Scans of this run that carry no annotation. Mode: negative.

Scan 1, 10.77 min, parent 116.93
116.93|100, 100.93|53

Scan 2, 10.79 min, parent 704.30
642.58|100, 643.58|44, 641.58|23, 644.57|10, 312.29|7, 544.79|6, 702.54|6

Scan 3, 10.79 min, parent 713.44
713.44|100, 126.91|19, 116.93|16, 649.39|13

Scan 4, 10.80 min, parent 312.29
312.30|100, 310.75|74

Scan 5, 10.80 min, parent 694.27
365.29|100

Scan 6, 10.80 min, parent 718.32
312.29|100, 313.29|17, 126.90|9, 313.94|6, 282.28|6, 670.52|5, 249.18|5, 579.28|5, 118.99|5

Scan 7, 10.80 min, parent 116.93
116.93|100, 100.93|28

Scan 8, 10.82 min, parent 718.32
312.29|100, 313.30|22, 126.90|4, 702.54|3

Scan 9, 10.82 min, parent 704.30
642.58|100, 643.58|30, 126.91|23, 312.29|22, 641.57|9, 644.58|9, 256.27|9, 365.28|9, 313.29|7, 702.54|7, 366.29|7

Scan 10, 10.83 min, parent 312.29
312.29|100, 312.30|51, 264.27|37, 225.05|35

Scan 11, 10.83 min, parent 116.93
116.93|100, 100.93|39

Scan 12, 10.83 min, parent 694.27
116.93|100

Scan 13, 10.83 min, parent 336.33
336.33|100

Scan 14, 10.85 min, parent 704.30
642.58|100, 643.58|56, 312.29|23, 641.58|19, 644.58|15, 126.91|12, 641.55|9, 643.61|9, 645.58|7, 312.28|6, 313.29|6

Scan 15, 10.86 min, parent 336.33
336.33|100, 118.75|3

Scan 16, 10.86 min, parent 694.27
533.33|100, 694.61|93, 595.98|86, 677.45|86

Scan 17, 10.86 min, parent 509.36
363.18|100, 433.26|51

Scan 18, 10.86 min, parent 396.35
336.32|100, 396.39|37

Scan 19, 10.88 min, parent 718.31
312.29|100, 313.29|16

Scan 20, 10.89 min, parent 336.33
336.33|100

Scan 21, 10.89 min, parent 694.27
103.00|100, 409.26|63

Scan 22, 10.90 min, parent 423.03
365.28|100, 423.42|56, 365.16|41

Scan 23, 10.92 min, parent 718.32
312.29|100, 313.29|27, 578.27|4

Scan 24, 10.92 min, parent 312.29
312.30|100, 266.28|52, 264.27|51, 253.09|43

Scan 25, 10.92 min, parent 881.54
301.22|100, 302.22|19, 537.31|12, 253.09|4

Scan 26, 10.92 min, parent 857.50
857.50|100, 255.23|28, 797.54|22, 798.55|17, 275.20|12, 126.90|12, 491.33|11, 779.53|11, 301.22|11, 305.22|10, 306.21|9, 541.31|9, 215.09|8, 253.09|7, 857.45|7, 283.26|7

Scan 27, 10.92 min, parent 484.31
171.01|100

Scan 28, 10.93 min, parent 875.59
875.59|100, 116.93|17, 873.55|14, 283.27|13

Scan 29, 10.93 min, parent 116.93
116.93|100, 100.93|49

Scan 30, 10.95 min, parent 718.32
312.29|100, 313.30|20

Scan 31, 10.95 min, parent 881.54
301.22|100, 302.22|19, 537.31|8

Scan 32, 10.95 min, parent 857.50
857.50|100, 797.54|31, 305.21|16, 779.54|16, 126.91|15, 798.56|14, 255.23|10, 275.20|10, 491.32|8, 349.24|8

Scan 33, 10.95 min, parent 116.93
116.93|100, 100.93|52

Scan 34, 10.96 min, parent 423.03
365.28|100

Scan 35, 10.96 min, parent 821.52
301.22|100, 302.22|27, 126.91|10, 537.31|5, 251.20|4, 821.55|4, 283.21|3, 819.52|3

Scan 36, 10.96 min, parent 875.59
875.59|100, 875.56|29, 126.90|24, 116.93|21

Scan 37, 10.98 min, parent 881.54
301.22|100, 302.22|20, 537.31|10, 821.52|4

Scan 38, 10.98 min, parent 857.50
857.49|100, 126.91|24, 797.54|16, 305.22|13, 275.20|13, 199.17|11, 798.55|11, 255.24|10, 199.16|9, 323.26|9

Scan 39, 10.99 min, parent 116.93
116.93|100, 100.93|40

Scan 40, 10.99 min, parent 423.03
365.29|100

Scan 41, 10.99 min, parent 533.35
473.39|100, 474.39|42, 475.39|13, 533.35|5

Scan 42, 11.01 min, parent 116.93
116.93|100, 100.93|48

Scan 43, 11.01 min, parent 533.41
473.38|100, 474.39|45, 533.35|10, 475.39|9

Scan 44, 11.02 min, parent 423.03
365.28|100, 423.42|45, 189.01|37

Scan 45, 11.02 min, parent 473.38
473.39|100, 219.09|11, 457.36|5, 388.28|5, 220.09|4

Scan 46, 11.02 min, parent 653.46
312.29|100, 484.30|35, 116.93|29, 126.90|25, 595.45|24, 352.29|22, 162.98|21

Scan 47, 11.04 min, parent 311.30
311.30|100

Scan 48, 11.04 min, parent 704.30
642.58|100, 643.57|47, 312.29|38, 641.58|20, 644.58|16, 313.30|8, 116.93|8

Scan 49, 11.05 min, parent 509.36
433.26|100, 509.26|97, 255.23|62, 411.35|58

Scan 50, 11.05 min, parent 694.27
365.16|100, 531.38|90, 216.84|73

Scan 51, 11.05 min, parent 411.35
365.29|100, 125.10|43, 411.39|34, 255.23|24, 366.29|19, 411.35|18, 311.29|16

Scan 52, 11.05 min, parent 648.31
611.33|100

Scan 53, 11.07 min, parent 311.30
311.30|100, 221.07|1, 311.17|1, 311.32|1, 311.33|1

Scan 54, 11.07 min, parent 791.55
791.54|100, 311.30|24, 275.11|23, 312.30|16, 315.21|15

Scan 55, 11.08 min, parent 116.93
116.93|100, 100.93|40

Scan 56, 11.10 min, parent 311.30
311.30|100, 221.07|1

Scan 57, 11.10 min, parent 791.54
791.55|100, 746.53|38, 116.93|33, 311.30|31, 251.20|27, 255.23|25, 756.41|17

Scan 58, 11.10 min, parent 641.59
311.30|100, 312.30|17, 641.57|8, 161.10|6, 595.45|3

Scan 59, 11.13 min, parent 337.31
337.31|100

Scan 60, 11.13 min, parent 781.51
249.19|100, 253.22|93, 251.20|22, 489.31|19, 702.55|17, 250.19|13, 254.22|13, 253.09|12, 235.08|11, 252.21|10, 721.49|10, 701.54|8, 126.91|8, 485.27|8, 305.20|6, 490.31|6, 449.29|6, 722.49|6

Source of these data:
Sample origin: Asparagopsis taxiformis
Acquired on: Bruker timsTOF
Run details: material: gametophyte thalli; time: Winter; sampling year: 2021; fractiontype: H'; month: 12
Dataset: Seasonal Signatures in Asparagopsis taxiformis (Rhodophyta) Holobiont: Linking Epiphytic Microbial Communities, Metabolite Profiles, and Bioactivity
